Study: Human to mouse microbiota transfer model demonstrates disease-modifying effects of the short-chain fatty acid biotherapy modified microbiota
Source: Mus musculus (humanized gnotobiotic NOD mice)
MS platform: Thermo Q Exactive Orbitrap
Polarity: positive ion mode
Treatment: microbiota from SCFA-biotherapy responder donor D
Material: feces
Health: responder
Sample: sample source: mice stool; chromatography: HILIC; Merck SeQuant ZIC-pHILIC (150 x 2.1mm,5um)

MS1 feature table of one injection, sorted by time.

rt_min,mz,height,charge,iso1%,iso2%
2.68,141.1138,1.2e6,-,-,-
3.08,592.4947,1.9e6,-,-,-
3.11,658.5405,2.0e6,1,44,-
3.11,554.4791,1.8e6,1,37,-
3.11,740.5186,1.3e6,-,-,-
3.11,672.5550,1.2e6,1,42,-
3.12,568.4952,2.3e6,-,-,-
3.15,594.5125,1.8e6,-,-,-
3.17,641.5119,1.4e6,-,-,-
3.17,568.4282,1.4e6,-,-,-
3.18,612.5216,2.1e6,-,-,-
3.20,663.4539,4.2e6,1,47,-
3.20,536.1671,2.2e6,-,-,-
3.20,313.2741,1.7e6,-,-,-
3.20,730.5396,1.5e6,-,-,-
3.20,551.4265,1.4e6,-,-,-
3.21,577.4816,1.5e6,1,51,-
3.21,704.5248,1.3e6,1,61,-
3.21,537.1677,1.2e6,-,-,-
3.21,575.4679,1.2e6,-,-,-
3.23,473.4002,2.5e6,-,-,-
3.23,591.4390,1.8e6,-,-,-
3.23,624.4622,1.4e6,1,49,-
3.23,756.6369,1.2e6,1,37,-
3.23,433.2864,1.1e6,-,-,-
3.24,634.5422,2.0e6,1,56,-
3.24,436.3223,1.9e6,-,-,-
3.24,610.1853,1.2e6,-,-,-
3.26,565.3510,1.9e6,1,49,-
3.26,793.5956,1.9e6,1,66,32
3.26,688.6110,1.8e6,1,54,-
3.26,425.3783,1.7e6,-,-,-
3.26,460.4156,1.5e6,1,35,-
3.26,595.4920,1.4e6,-,-,-
3.26,610.5104,1.3e6,-,-,-
3.28,569.4779,3.8e6,1,34,-
3.28,415.3580,3.2e6,1,32,-
3.28,806.5690,2.9e6,-,-,-
3.28,766.5754,2.9e6,1,53,-
3.28,790.5748,2.0e6,1,57,-
3.28,739.5002,1.6e6,1,72,-
3.28,674.5960,1.3e6,-,-,-
3.28,686.5961,1.2e6,1,54,-
3.29,463.3798,4.2e6,-,-,-
3.29,782.5700,3.8e6,-,-,-
3.29,450.3955,1.8e6,-,-,-
3.29,417.3371,1.5e6,-,-,-
3.29,761.5889,1.5e6,1,38,-
3.29,397.3481,1.3e6,-,-,-
3.29,768.5874,1.2e6,-,-,-
3.29,498.3273,1.2e6,-,-,-
3.31,792.5915,3.7e6,-,-,-
3.31,464.4111,3.5e6,1,35,-
3.31,480.4056,2.9e6,1,31,-
3.31,784.5853,2.3e6,1,50,-
3.32,413.3786,5.2e6,1,33,-
3.32,338.3423,4.5e6,1,32,-
3.32,411.3629,3.9e6,-,-,-
3.32,758.5691,2.3e6,-,-,-
3.32,780.5521,1.6e6,1,67,-
3.32,764.5580,1.2e6,1,65,-
3.32,878.5682,1.2e6,-,-,-
3.34,445.3685,5.6e6,1,37,-
3.34,427.3579,4.8e6,-,-,-
3.34,430.3770,4.6e6,1,21,-
3.34,165.0913,3.6e6,-,-,-
3.34,447.3479,1.8e6,-,-,-
3.34,391.2849,1.5e6,-,-,-
3.34,435.3477,1.2e6,-,-,-
3.34,409.3317,1.1e6,-,-,-
3.35,511.3035,6.2e6,-,-,-
3.35,736.5900,3.8e6,1,45,-
3.35,422.3284,3.1e6,-,-,-
3.35,528.3316,2.2e6,1,37,-
3.35,783.5743,2.0e6,-,-,-
3.35,512.3385,1.9e6,-,-,-
3.35,447.3828,1.7e6,1,35,-
3.35,807.5726,1.6e6,1,78,-
3.35,385.3475,1.6e6,1,34,-
3.35,556.5309,1.3e6,-,-,-
3.35,526.2488,1.2e6,-,-,-
3.35,311.2381,1.1e6,-,-,-
3.37,469.2934,6.3e6,1,26,-
3.37,431.3530,3.2e6,1,35,-
3.37,760.5851,2.6e6,-,-,-
3.37,346.2764,1.9e6,-,-,-
3.37,151.0761,1.9e6,-,-,-
3.37,462.3612,1.9e6,-,-,-
3.37,460.3450,1.6e6,-,-,-
3.37,412.3661,1.4e6,-,-,-
3.37,419.3529,1.3e6,-,-,-
3.38,496.3122,6.1e6,-,-,-
3.38,466.3900,5.4e6,1,33,-
3.38,497.3236,4.0e6,-,-,-
3.38,461.3649,1.8e6,-,-,-
3.38,329.2493,1.8e6,-,-,-
3.38,464.3796,1.8e6,-,-,-
3.38,759.5714,1.6e6,-,-,-
3.38,428.3613,1.4e6,-,-,-
3.38,349.2745,1.3e6,-,-,-
3.38,513.3165,1.2e6,-,-,-
3.40,399.3633,1.5e6,-,-,-
3.40,733.5743,1.5e6,-,-,-
3.40,364.2854,1.3e6,-,-,-
3.40,468.2801,1.2e6,-,-,-
3.40,397.3135,1.2e6,-,-,-
3.41,734.5761,4.9e6,1,52,-
3.41,403.2849,4.3e6,1,30,-
3.41,493.2935,3.9e6,-,-,-
3.41,485.2882,2.2e6,-,-,-
3.41,512.3039,1.7e6,-,-,-
3.41,452.3735,1.7e6,1,43,-
3.41,509.2885,1.1e6,-,-,-
3.41,365.2691,1.1e6,-,-,-
3.43,374.3281,5.2e6,-,-,-
3.43,362.2701,3.2e6,1,23,-
3.43,371.2992,2.5e6,-,-,-
3.43,245.2269,2.5e6,1,27,-
3.43,456.2812,1.9e6,-,-,-
3.43,199.1700,1.9e6,-,-,-
3.43,379.2849,1.8e6,-,-,-
3.43,481.2934,1.4e6,1,38,-
3.43,482.2604,1.2e6,-,-,-
3.43,738.6034,1.1e6,-,-,-
3.44,357.3013,4.1e6,-,-,-
3.44,680.4812,3.4e6,-,-,-
3.44,423.3284,2.3e6,-,-,-
3.44,401.3425,2.1e6,-,-,-
3.46,327.2326,4.4e6,-,-,-
3.46,467.2771,4.0e6,-,-,-
3.46,536.2746,3.4e6,-,-,-
3.46,471.2729,3.4e6,-,-,-
3.46,664.4967,1.8e6,1,42,-
3.46,453.2620,1.6e6,-,-,-
3.46,732.5568,1.4e6,-,-,-
3.47,317.2885,2.4e6,-,-,-
3.47,487.1941,2.3e6,1,30,-
3.47,419.2434,1.3e6,-,-,-
3.47,395.2972,1.2e6,-,-,-
3.49,441.2624,2.5e6,1,29,-
3.49,325.2379,1.6e6,-,-,-
3.50,396.3115,3.7e6,-,-,-
3.50,537.2868,3.6e6,1,37,-
3.50,946.5293,2.4e6,1,71,-
3.50,695.3080,1.9e6,-,-,-
3.50,378.2663,1.8e6,-,-,-
3.50,573.4023,1.6e6,-,-,-
3.50,479.3737,1.5e6,-,-,-
3.50,472.2771,1.2e6,-,-,-
3.50,494.2965,1.2e6,-,-,-
3.52,312.2540,3.5e6,1,25,-
3.52,443.3524,1.8e6,-,-,-
3.52,482.4038,1.4e6,-,-,-
3.52,301.2168,1.3e6,-,-,-
3.52,360.2933,1.2e6,-,-,-
3.53,304.2488,4.7e6,-,-,-
3.53,377.2675,3.5e6,-,-,-
3.53,339.2895,2.3e6,-,-,-
3.53,428.2171,1.7e6,-,-,-
3.53,439.3220,1.4e6,-,-,-
3.53,375.3301,1.4e6,-,-,-
3.53,518.2007,1.2e6,-,-,-
3.53,358.3021,1.1e6,-,-,-
3.53,288.2541,1.1e6,-,-,-
3.55,265.2534,3.8e6,-,-,-
3.55,849.4755,3.7e6,1,60,-
3.55,301.2743,3.0e6,1,29,-
3.55,219.1749,1.7e6,-,-,-
3.55,476.3762,1.3e6,-,-,-
3.55,441.3012,1.2e6,-,-,-
3.56,597.3298,6.2e6,1,37,23
3.56,488.2756,2.5e6,-,-,-
3.56,441.3381,2.0e6,-,-,-
3.56,724.4517,1.6e6,-,-,-
3.56,343.2275,1.5e6,-,-,-
3.56,485.1784,1.4e6,-,-,-
3.56,425.3066,1.2e6,-,-,-
3.58,526.3170,3.7e6,1,32,-
3.58,525.3089,2.5e6,-,-,-
3.58,746.4642,1.9e6,-,-,-
3.58,322.2746,1.9e6,-,-,-
3.58,350.3061,1.8e6,-,-,-
3.58,371.2793,1.6e6,-,-,-
3.58,450.2961,1.5e6,-,-,-
3.58,280.1632,1.4e6,-,-,-
3.59,330.2648,4.7e6,1,26,-
3.59,388.3066,3.0e6,1,36,-
3.59,384.1845,2.1e6,-,-,-
3.59,459.3479,2.0e6,-,-,-
3.59,319.2272,1.2e6,-,-,-
3.61,376.2597,2.4e6,-,-,-
3.61,264.2409,2.2e6,-,-,-
3.61,298.2742,2.1e6,-,-,-
3.61,296.2587,2.1e6,-,-,-
3.61,768.4767,1.6e6,2,89,-
3.61,347.3161,1.2e6,-,-,-
3.62,457.3326,1.4e6,-,-,-
3.62,680.9261,1.4e6,2,79,-
3.62,380.2816,1.2e6,-,-,-
3.64,543.2822,1.4e6,-,-,-
3.64,547.6817,1.3e6,-,-,-
3.65,415.2123,5.3e6,-,-,-
3.65,280.2361,4.4e6,-,-,-
3.65,369.2636,2.2e6,-,-,-
3.65,367.2481,1.4e6,-,-,-
3.65,660.5057,1.3e6,-,-,-
3.65,503.9895,1.2e6,-,-,-
3.65,489.2435,1.2e6,-,-,-
3.65,492.3709,1.1e6,-,-,-
3.67,351.2533,5.6e6,1,27,-
3.67,286.2746,4.1e6,1,22,-
3.67,284.2957,3.8e6,-,-,-
3.67,548.3520,3.4e6,-,-,-
3.67,364.1583,2.6e6,-,-,-
3.67,680.4234,2.5e6,-,-,-
3.67,261.2218,1.9e6,-,-,-
3.67,503.1890,1.9e6,-,-,-
3.67,602.3090,1.8e6,-,-,-
3.67,724.9525,1.6e6,-,-,-
3.67,335.2585,1.2e6,-,-,-
3.67,417.2981,1.1e6,-,-,-
3.68,280.2640,5.0e6,1,22,-
3.68,295.1914,2.6e6,-,-,-
3.68,488.9797,2.3e6,-,-,-
3.68,533.0060,1.8e6,3,110,-
3.68,416.2545,1.5e6,-,-,-
3.68,459.6288,1.4e6,-,-,-
3.68,548.0162,1.2e6,-,-,-
3.68,475.2558,1.1e6,-,-,-
3.68,119.0860,1.1e6,-,-,-
3.68,345.2431,1.1e6,-,-,-
3.68,215.1437,1.1e6,-,-,-
3.68,517.2998,1.1e6,-,-,-
3.70,236.1134,4.4e6,-,-,-
3.70,301.2936,3.6e6,-,-,-
3.70,313.2382,3.6e6,1,21,-
3.70,277.1807,2.6e6,-,-,-
3.70,275.2009,2.4e6,-,-,-
3.70,314.3060,2.0e6,-,-,-
3.70,458.2295,1.9e6,-,-,-
3.70,503.6549,1.6e6,-,-,-
3.70,399.1952,1.5e6,-,-,-
3.70,396.2754,1.3e6,-,-,-
3.70,109.1015,1.1e6,-,-,-
3.70,159.0657,1.1e6,-,-,-
3.71,256.2640,4.1e6,1,19,-
3.71,488.2399,4.1e6,-,-,-
3.71,514.2914,3.1e6,-,-,-
3.71,416.2169,2.3e6,-,-,-
3.71,680.5216,1.5e6,-,-,-
3.71,313.2015,1.5e6,-,-,-
3.71,571.3507,1.4e6,-,-,-
3.71,790.4914,1.3e6,-,-,-
3.71,376.2873,1.2e6,-,-,-
3.73,547.3508,6.0e6,-,-,-
3.73,334.2961,3.0e6,-,-,-
3.73,424.2448,1.4e6,-,-,-
3.73,456.3188,1.2e6,-,-,-
3.74,433.2423,4.0e6,-,-,-
3.74,636.4004,1.9e6,2,82,-
3.74,605.3560,1.7e6,-,-,-
3.74,396.1480,1.5e6,-,-,-
3.74,318.2467,1.2e6,-,-,-
3.76,569.3379,3.6e6,-,-,-
3.76,501.3081,2.7e6,-,-,-
3.76,658.4121,2.1e6,-,-,-
3.76,551.3083,2.1e6,-,-,-
3.76,474.3024,1.9e6,-,-,-
3.76,879.3817,1.6e6,-,-,-
3.76,515.2940,1.3e6,-,-,-
3.77,484.2695,2.1e6,-,-,-
3.79,615.3398,1.3e6,-,-,-
3.79,443.3175,1.3e6,-,-,-
3.79,746.9659,1.2e6,-,-,-
3.79,530.2874,1.2e6,-,-,-
3.80,287.2222,2.3e6,-,-,-
3.80,460.2442,1.7e6,-,-,-
3.80,269.2118,1.4e6,-,-,-
3.80,334.2412,1.1e6,-,-,-
3.80,790.9920,1.1e6,-,-,-
3.82,507.3667,1.8e6,-,-,-
3.82,557.2970,1.7e6,-,-,-
3.82,704.4137,1.4e6,-,-,-
3.82,394.2609,1.1e6,-,-,-
3.83,337.2130,3.5e6,-,-,-
3.83,235.1698,3.1e6,-,-,-
3.83,614.8876,1.5e6,-,-,-
3.83,554.3430,1.2e6,-,-,-
3.85,158.1544,2.6e6,-,-,-
3.85,545.3392,1.3e6,-,-,-
3.85,452.2761,1.2e6,-,-,-
3.86,346.1683,3.9e6,-,-,-
3.86,414.1964,1.4e6,-,-,-
3.86,358.2704,1.2e6,-,-,-
3.86,450.2591,1.1e6,-,-,-
3.88,553.3408,2.7e6,-,-,-
3.88,424.3417,1.7e6,-,-,-
3.88,467.3043,1.6e6,-,-,-
3.89,233.1541,3.3e6,-,-,-
3.89,633.3532,2.3e6,-,-,-
3.89,426.3581,1.6e6,-,-,-
3.89,702.9396,1.6e6,-,-,-
3.89,548.2985,1.5e6,-,-,-
3.89,784.4898,1.3e6,-,-,-
3.89,494.3866,1.1e6,-,-,-
3.91,228.1963,3.8e6,-,-,-
3.91,740.4638,1.9e6,-,-,-
3.91,464.2408,1.7e6,-,-,-
3.91,498.2849,1.6e6,-,-,-
3.91,475.3427,1.4e6,-,-,-
3.91,647.5097,1.3e6,-,-,-
3.92,568.3411,6.0e6,-,-,-
3.92,431.3153,2.0e6,-,-,-
3.92,561.2932,1.8e6,-,-,-
3.92,487.3429,1.3e6,-,-,-
3.94,482.3241,3.3e6,-,-,-
3.94,481.3497,3.1e6,-,-,-
3.94,401.2666,1.9e6,-,-,-
3.94,518.3274,1.9e6,-,-,-
3.94,450.3582,1.4e6,-,-,-
3.94,383.3317,1.4e6,-,-,-
3.94,828.5166,1.4e6,-,-,-
3.94,489.8177,1.3e6,-,-,-
3.94,145.1227,1.2e6,-,-,-
3.94,504.3700,1.1e6,-,-,-
3.94,375.3300,1.1e6,-,-,-
3.94,592.8747,1.1e6,-,-,-
3.95,489.3113,4.6e6,-,-,-
3.95,523.3609,4.6e6,-,-,-
3.95,151.0969,3.3e6,-,-,-
3.95,544.3413,2.9e6,-,-,-
3.95,614.3860,2.0e6,-,-,-
3.95,253.2168,1.4e6,-,-,-
3.95,587.3064,1.4e6,-,-,-
3.95,525.2709,1.4e6,-,-,-
3.95,133.0862,1.4e6,-,-,-
3.95,378.2371,1.3e6,-,-,-
3.97,464.3144,4.0e6,1,35,-
3.97,344.1530,2.9e6,-,-,-
3.97,462.2602,2.6e6,-,-,-
3.97,305.2498,1.8e6,-,-,-
3.97,504.3093,1.3e6,-,-,-
3.97,559.3130,1.3e6,-,-,-
3.97,446.2292,1.2e6,-,-,-
3.97,634.3540,1.2e6,-,-,-
3.97,410.2294,1.2e6,-,-,-
3.97,423.7779,1.2e6,-,-,-
3.97,402.2032,1.1e6,-,-,-
3.97,357.2379,1.1e6,-,-,-
3.98,445.2893,2.0e6,-,-,-
3.98,323.2584,1.9e6,-,-,-
3.98,510.3546,1.7e6,-,-,-
4.00,358.1323,2.1e6,-,-,-
4.00,592.3727,1.8e6,-,-,-
4.01,506.3601,3.2e6,-,-,-
4.01,466.3289,2.4e6,-,-,-
4.01,304.2852,2.2e6,-,-,-
4.01,680.5188,1.9e6,-,-,-
4.01,217.1076,1.7e6,-,-,-
4.01,340.2583,1.2e6,-,-,-
4.03,406.2348,3.8e6,1,25,-
4.03,502.2916,3.7e6,1,43,-
4.03,303.2297,2.8e6,-,-,-
4.03,436.2448,2.7e6,-,-,-
4.03,570.3593,2.5e6,-,-,-
4.03,344.2576,2.0e6,-,-,-
4.03,652.4129,2.0e6,-,-,-
4.03,608.3876,1.8e6,-,-,-
4.03,379.2480,1.7e6,-,-,-
4.03,425.3426,1.6e6,-,-,-
4.03,555.3538,1.3e6,-,-,-
4.03,422.2292,1.2e6,-,-,-
4.04,438.2986,6.4e6,1,21,-
4.04,585.2920,4.3e6,1,38,-
4.04,234.1490,4.2e6,1,24,-
4.04,271.2274,2.0e6,-,-,-
4.04,398.3269,1.8e6,-,-,-
4.04,433.3320,1.5e6,-,-,-
4.04,364.3426,1.5e6,-,-,-
4.04,448.3432,1.5e6,-,-,-
4.04,575.3083,1.2e6,-,-,-
4.06,163.1333,2.9e6,-,-,-
4.06,481.3125,2.5e6,-,-,-
4.06,696.4342,1.8e6,-,-,-
4.06,289.2379,1.7e6,-,-,-
4.06,363.1945,1.7e6,-,-,-
4.06,357.2639,1.6e6,-,-,-
4.06,542.3260,1.6e6,-,-,-
4.06,418.2333,1.2e6,-,-,-
4.07,482.3606,3.7e6,-,-,-
4.07,589.3031,1.4e6,-,-,-
4.07,509.3821,1.2e6,-,-,-
4.09,339.2532,2.2e6,-,-,-
4.09,564.3600,1.9e6,-,-,-
4.09,476.2756,1.7e6,-,-,-
4.09,526.3779,1.2e6,-,-,-
4.10,500.2780,1.9e6,-,-,-
4.10,341.2690,1.9e6,-,-,-
4.12,478.2560,3.3e6,-,-,-
4.12,264.1811,1.4e6,-,-,-
